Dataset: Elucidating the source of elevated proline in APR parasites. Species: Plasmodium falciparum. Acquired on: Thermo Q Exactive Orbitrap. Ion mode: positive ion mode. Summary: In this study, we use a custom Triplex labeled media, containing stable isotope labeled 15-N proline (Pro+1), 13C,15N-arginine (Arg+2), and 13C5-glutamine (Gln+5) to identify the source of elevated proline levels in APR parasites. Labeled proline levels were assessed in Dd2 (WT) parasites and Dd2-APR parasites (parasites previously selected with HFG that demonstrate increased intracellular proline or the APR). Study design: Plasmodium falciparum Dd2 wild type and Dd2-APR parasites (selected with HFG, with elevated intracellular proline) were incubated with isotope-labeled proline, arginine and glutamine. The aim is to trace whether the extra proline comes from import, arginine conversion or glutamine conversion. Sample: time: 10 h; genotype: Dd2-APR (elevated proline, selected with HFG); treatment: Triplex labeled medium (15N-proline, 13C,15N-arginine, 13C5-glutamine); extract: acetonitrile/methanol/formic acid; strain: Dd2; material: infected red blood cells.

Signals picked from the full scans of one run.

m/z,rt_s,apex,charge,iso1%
137.052,289,6.2e5,-,-
89.507,289,3.9e5,-,-
170.027,289,2.2e5,-,-
109.023,290,2.6e5,-,-
210.059,290,2.3e5,-,-
223.082,290,2.2e5,-,-
169.050,290,2.0e5,-,-
213.960,290,1.9e5,-,-
226.180,290,3.7e5,-,-
493.389,290,2.9e5,-,-
77.038,290,6.8e5,-,-
228.196,290,4.9e5,-,-
667.185,290,3.9e5,-,-
215.089,290,2.1e5,-,-
650.160,290,1.9e5,-,-
653.159,291,1.2e6,-,-
137.030,291,2.7e5,-,-
214.100,291,2.5e5,-,-
214.122,291,2.6e5,-,-
654.152,292,1.1e6,1,37
667.141,292,4.7e5,-,-
668.149,292,4.6e5,-,-
74.352,292,3.0e5,-,-
668.188,292,2.2e5,-,-
142.996,292,1.9e5,-,-
77.038,292,8.4e5,-,-
685.176,292,2.3e5,1,51
459.130,292,2.1e5,-,-
214.101,293,2.7e5,-,-
632.172,293,1.4e6,1,37
697.213,293,6.8e5,1,45
214.171,293,3.2e5,-,-
154.042,293,2.2e5,-,-
152.057,293,1.9e5,-,-
268.104,293,1.1e6,1,15
83.060,293,1.1e6,-,-
657.204,293,5.3e5,1,54
631.163,293,3.7e5,-,-
666.134,293,1.8e5,-,-
142.004,293,3.1e5,-,-
214.009,294,3.3e5,-,-
138.996,294,5.4e5,-,-
110.522,294,2.4e5,-,-
77.038,295,9.2e5,1,7
217.089,295,2.6e5,-,-
214.124,295,2.9e5,1,19
214.055,296,2.5e5,-,-
159.031,296,8.4e5,-,-
466.176,296,2.1e5,1,27
110.020,297,1.2e6,-,-
449.150,297,4.0e5,1,26
216.096,298,1.9e5,-,-
160.023,299,5.8e5,1,9
699.210,299,2.6e5,-,-
146.981,299,6.4e5,-,-
123.055,300,2.0e5,-,-
650.138,300,8.1e5,-,-
263.074,301,1.2e6,-,-
214.009,301,3.5e5,1,13
214.058,301,3.2e5,-,-
119.069,301,3.0e5,-,-
77.038,301,9.0e5,1,6
300.202,302,9.3e5,1,17
146.981,302,7.3e5,-,-
651.144,302,6.1e5,-,-
214.055,302,2.7e5,-,-
214.121,302,2.2e5,-,-
305.158,302,2.9e5,1,15
652.134,302,1.9e5,-,-
196.010,302,9.4e5,-,-
214.170,303,3.1e5,-,-
214.006,303,3.0e5,-,-
369.030,303,1.9e5,-,-
214.121,305,2.6e5,-,-
214.007,305,3.4e5,-,-
100.078,305,1.9e5,-,-
214.124,306,3.2e5,-,-
212.074,306,3.1e5,-,-
216.096,306,1.8e5,-,-
154.991,307,1.4e6,1,5
113.964,307,1.2e6,-,-
138.996,307,1.2e6,-,-
180.088,307,8.2e5,1,9
139.988,307,6.1e5,-,-
131.930,307,5.8e5,-,-
213.983,307,3.3e5,-,-
214.056,307,3.1e5,-,-
97.969,307,2.8e5,-,-
111.020,307,2.6e5,-,-
205.017,307,2.2e5,-,-
149.941,307,2.1e5,-,-
110.522,307,2.0e5,-,-
133.927,307,2.0e5,-,-
318.887,307,1.9e5,-,-
308.858,307,1.9e5,-,-
89.507,307,2.4e5,-,-
217.992,308,2.5e5,-,-
77.038,309,8.8e5,-,-
166.073,309,3.3e5,-,-
188.055,309,2.1e5,-,-
677.137,310,3.2e5,-,-
104.107,311,6.2e5,-,-
139.988,311,5.0e5,-,-
186.981,311,2.0e5,-,-
223.989,312,4.1e5,-,-
83.060,312,1.0e6,1,7
676.134,312,7.7e5,-,-
339.290,313,6.4e5,1,20
195.102,313,1.9e5,-,-
89.507,313,2.7e5,-,-
110.522,313,2.3e5,-,-
113.964,313,8.0e5,-,-
131.930,313,4.0e5,-,-
97.969,313,2.1e5,-,-
172.957,314,1.4e6,1,6
154.991,314,9.2e5,-,-
159.969,314,8.9e5,-,-
287.889,314,2.0e5,-,-
744.554,314,1.8e5,1,56
214.125,314,2.6e5,-,-
180.990,315,2.3e5,-,-
77.038,315,8.2e5,-,-
214.007,315,3.0e5,-,-
216.097,315,1.8e5,-,-
184.986,315,4.0e5,-,-
718.539,315,2.6e5,1,43
181.989,315,2.3e5,-,-
205.069,316,8.3e5,-,-
341.306,316,2.8e5,1,23
142.997,316,2.2e5,-,-
495.309,316,3.3e5,1,29
477.299,316,2.2e5,1,28
107.070,316,1.8e5,-,-
214.101,317,2.7e5,-,-
685.168,317,2.2e5,-,-
98.512,317,1.3e6,-,-
111.020,317,3.6e5,-,-
89.507,317,2.5e5,-,-
110.522,317,2.1e5,-,-
513.320,317,2.4e5,-,-
550.630,318,2.4e5,1,46
684.165,318,5.0e5,-,-
214.056,318,2.8e5,-,-
119.069,319,3.1e5,-,-
225.096,319,2.7e5,-,-
155.054,320,2.9e5,-,-
658.207,320,1.8e5,-,-
776.560,320,9.9e5,1,44
774.544,320,5.5e5,1,50
204.087,320,3.0e5,-,-
214.125,320,2.5e5,-,-
186.076,320,2.4e5,-,-
772.527,321,1.9e5,-,-
780.591,321,6.6e5,1,48
484.283,321,2.7e5,1,38
327.202,321,4.3e5,1,19
142.004,321,2.6e5,-,-
778.575,321,8.8e5,1,45
138.055,321,3.4e5,1,7
83.616,321,2.7e5,-,-
748.529,322,1.4e6,1,47
77.038,322,7.5e5,1,9
214.171,322,2.6e5,-,-
312.363,322,2.6e5,1,23
344.228,322,7.8e5,1,15
738.544,322,2.3e5,1,42
790.539,323,3.0e5,1,45
722.513,323,2.9e5,-,-
172.957,324,1.1e6,-,-
154.991,324,7.5e5,-,-
113.964,324,7.2e5,-,-
111.020,324,4.7e5,-,-
174.954,324,3.5e5,-,-
131.930,324,2.9e5,-,-
109.023,324,2.8e5,-,-
213.983,324,2.3e5,-,-
214.055,324,2.2e5,-,-
112.018,324,2.1e5,-,-
203.931,324,2.0e5,-,-
85.393,324,1.9e5,-,-
792.555,324,4.8e5,1,42
269.075,324,2.4e5,-,-
794.570,324,3.8e5,1,39
627.536,324,2.9e5,-,-
214.173,324,2.4e5,-,-
136.062,325,6.8e5,-,-
728.560,325,4.0e5,1,39
730.575,325,2.5e5,1,45
142.004,325,2.3e5,-,-
85.393,325,2.2e5,-,-
754.538,325,5.3e5,1,40
388.129,325,4.3e5,-,-
110.020,326,9.0e5,-,-
762.507,326,4.7e5,1,45
625.520,326,3.9e5,1,41
82.279,326,3.8e5,-,-
385.119,326,3.4e5,-,-
85.169,326,3.0e5,-,-
770.566,326,8.3e5,1,41
140.107,326,5.3e5,1,13
726.540,326,5.1e5,1,44
599.504,326,4.1e5,1,43
752.523,326,3.8e5,1,47
82.726,326,3.0e5,-,-
388.394,326,2.1e5,1,35
82.055,327,2.0e5,-,-
82.390,327,1.8e5,-,-
326.379,327,1.4e6,1,22
172.957,327,6.3e5,-,-
702.544,327,4.2e5,1,42
184.986,327,4.1e5,-,-
89.507,327,3.4e5,-,-
139.988,327,3.3e5,-,-
111.020,327,3.0e5,-,-
110.522,327,1.8e5,-,-
174.954,327,2.7e5,-,-
700.529,327,1.9e5,1,43
98.512,328,1.4e6,-,-
141.959,328,1.4e6,-,-
159.969,328,6.0e5,-,-
111.020,328,3.5e5,-,-
203.931,328,1.9e5,-,-
103.956,328,1.8e5,-,-
603.536,328,8.9e5,1,44
82.727,328,6.4e5,-,-
601.520,328,5.7e5,1,41
82.503,328,4.8e5,-,-
605.552,328,4.0e5,1,51
82.838,328,2.9e5,-,-
82.951,328,2.3e5,-,-
82.614,328,2.2e5,-,-
172.957,329,7.1e5,-,-
154.990,329,6.6e5,-,-
113.964,329,5.7e5,-,-
131.930,329,2.5e5,-,-
732.555,329,1.3e6,1,46
730.539,329,1.2e6,1,43
91.054,329,1.9e5,-,-
298.347,330,1.4e6,1,22
729.527,330,2.8e5,-,-
577.520,330,1.4e6,-,-
726.508,330,2.5e5,-,-
79.836,331,1.0e6,-,-
575.505,331,7.4e5,1,41
79.612,331,7.1e5,-,-
79.948,331,4.2e5,-,-
83.081,331,2.0e5,-,-
79.611,331,2.0e5,-,-
728.524,331,6.8e5,-,-
91.054,331,4.1e5,1,7
79.724,331,3.0e5,-,-
79.835,331,2.6e5,-,-
578.523,331,6.0e5,-,-
332.169,331,2.4e5,-,-
142.004,331,2.2e5,-,-
98.512,331,1.1e6,-,-
702.508,331,7.8e5,-,-
79.388,331,3.3e5,-,-
174.954,331,2.9e5,-,-
146.981,332,9.0e5,-,-
712.492,332,5.5e5,1,51
573.489,332,3.6e5,1,49
83.081,332,2.5e5,-,-
110.522,332,2.2e5,-,-
701.495,332,2.1e5,-,-
89.507,332,1.9e5,-,-
154.990,332,6.5e5,-,-
214.124,332,2.0e5,-,-
113.964,332,7.1e5,-,-
172.957,332,6.5e5,-,-
703.511,332,3.4e5,-,-
131.930,332,2.6e5,-,-
205.928,332,1.9e5,-,-
263.074,332,5.9e5,-,-
549.489,332,2.6e5,1,48
180.990,332,2.1e5,-,-
688.492,333,1.2e6,-,-
91.054,333,6.8e5,1,6
700.492,333,4.4e5,-,-
361.274,333,2.7e5,-,-
89.507,333,2.5e5,-,-
111.020,333,2.4e5,-,-
304.317,333,1.8e5,-,-
686.477,333,7.1e5,-,-
77.038,333,6.2e5,-,-
689.496,334,4.7e5,-,-
304.164,334,2.4e5,-,-
676.492,334,2.2e5,1,53
214.009,334,2.1e5,-,-
170.097,334,1.9e5,-,-
142.004,334,2.3e5,-,-
736.491,334,3.3e5,-,-
687.480,334,3.3e5,-,-
91.054,334,7.7e5,1,9
77.038,334,6.5e5,-,-
91.052,335,2.4e5,-,-
662.476,335,4.5e5,1,44
111.020,335,4.0e5,-,-
581.310,335,2.6e5,1,27
183.989,335,2.1e5,-,-
109.022,335,1.8e5,-,-
337.274,335,3.6e5,1,21
76.073,335,2.6e5,-,-
664.492,335,1.9e5,1,40
328.321,336,5.4e5,1,26
632.172,336,7.5e5,1,43
214.171,336,2.3e5,-,-
142.004,336,2.3e5,-,-
214.124,336,2.0e5,-,-
110.020,336,1.2e6,-,-
788.544,336,2.6e5,-,-
760.585,336,2.5e5,1,51
430.390,337,5.8e5,1,30
684.165,337,4.5e5,-,-
758.570,337,3.8e5,1,43
650.139,337,3.2e5,-,-
319.161,337,3.1e5,-,-
756.553,337,2.9e5,1,44
214.007,337,2.2e5,-,-
368.121,337,2.0e5,-,-
258.109,337,2.6e5,-,-
89.507,337,2.2e5,-,-
172.957,338,1.3e6,-,-
203.931,338,4.9e5,-,-
213.960,338,3.7e5,-,-
174.954,338,3.6e5,-,-
131.930,338,3.5e5,-,-
205.928,338,3.2e5,-,-
231.971,338,2.7e5,-,-
185.965,338,2.4e5,-,-
213.983,338,2.0e5,-,-
221.942,338,1.8e5,-,-
77.038,338,6.5e5,-,-
786.529,338,1.9e5,-,-
254.987,338,1.9e5,-,-
186.222,338,9.8e5,1,14
730.539,338,7.3e5,1,47
314.306,338,4.0e5,1,20
754.538,338,2.9e5,1,46
309.327,338,2.9e5,1,32
256.300,338,2.1e5,-,-
214.101,338,2.0e5,-,-
314.342,338,1.8e5,-,-
262.181,339,2.0e5,-,-
280.091,339,1.9e5,-,-
762.530,339,1.9e5,-,-
144.938,339,2.4e5,-,-
669.181,339,2.1e5,-,-
388.255,339,6.1e5,-,-
626.370,340,8.8e5,1,41
402.358,340,4.5e5,1,27
657.205,340,3.3e5,1,46
685.168,340,2.1e5,1,27
674.136,340,8.0e5,-,-
734.148,340,2.2e5,1,59
214.124,341,2.0e5,-,-
615.183,341,1.2e6,-,-
368.426,341,6.6e5,-,-
582.344,341,2.0e5,1,44
286.311,341,9.1e5,1,23
675.140,341,3.3e5,-,-
651.145,341,2.5e5,-,-
112.018,341,2.0e5,-,-
110.522,341,2.0e5,-,-
244.206,341,2.0e5,1,19
166.073,342,6.8e5,1,8
666.365,342,2.3e5,-,-
214.056,342,2.2e5,-,-
281.296,342,3.9e5,-,-
356.353,342,3.2e5,-,-
676.134,342,3.0e5,1,34
369.429,342,2.1e5,-,-
231.084,342,2.0e5,-,-
203.931,343,4.0e5,-,-
213.960,343,2.7e5,-,-
205.928,343,2.6e5,-,-
144.938,343,2.2e5,-,-
214.172,343,2.0e5,-,-
259.202,343,1.8e5,-,-
284.295,343,6.1e5,-,-
272.295,343,4.3e5,1,24
330.337,343,9.1e5,-,-
282.280,343,4.8e5,1,22
77.038,344,5.6e5,-,-
214.009,344,2.1e5,-,-
340.394,344,1.8e5,-,-
331.341,344,2.2e5,-,-
245.186,346,8.1e5,-,-
316.322,346,7.5e5,-,-
174.954,346,4.9e5,-,-
89.507,346,3.9e5,-,-
319.162,346,3.4e5,1,21
213.960,346,3.3e5,-,-
203.931,346,3.1e5,-,-
312.363,346,2.8e5,-,-
213.983,346,2.7e5,-,-
144.938,346,2.0e5,-,-
231.971,346,1.9e5,-,-
113.964,346,1.5e6,-,-
139.988,346,9.2e5,-,-
